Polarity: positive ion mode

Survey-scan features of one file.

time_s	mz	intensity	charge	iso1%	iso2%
787	245.899	1.6e1	-	-	-
787	101.009	1.1e1	-	-	-
788	578.580	6.1e0	-	-	-
788	165.991	3.8e1	-	-	-
788	149.982	1.0e1	-	-	-
788	342.280	9.1e0	-	-	-
789	297.236	1.2e1	-	-	-
789	156.993	2.7e1	-	-	-
790	509.289	5.5e1	-	-	-
790	335.263	3.4e1	-	-	-
790	117.958	1.1e1	-	-	-
791	154.970	4.5e1	-	-	-
791	634.448	1.2e1	-	-	-
791	108.024	1.2e1	-	-	-
791	100.958	1.0e1	-	-	-
792	128.953	2.3e1	-	-	-
792	256.923	1.0e1	-	-	-
792	223.989	4.6e1	-	-	-
792	353.256	1.7e1	-	-	-
793	142.962	8.0e0	-	-	-
793	576.552	7.3e0	-	-	-
793	608.574	4.1e0	-	-	-
794	108.961	1.6e1	-	-	-
794	140.961	2.7e1	-	-	-
794	108.965	1.4e1	-	-	-
795	101.071	2.4e1	-	-	-
795	223.994	5.6e1	-	-	-
795	137.970	2.6e1	-	-	-
795	142.997	1.9e1	-	-	-
795	101.509	1.0e1	-	-	-
796	165.993	3.6e1	-	-	-
796	576.386	6.1e0	-	-	-
796	145.966	2.0e1	-	-	-
797	143.964	6.7e1	-	-	-
797	115.965	3.8e1	-	-	-
797	195.996	2.2e1	-	-	-
797	154.976	4.9e1	-	-	-
797	130.971	1.1e1	-	-	-
797	114.015	1.0e1	-	-	-
798	184.989	7.8e1	-	-	-
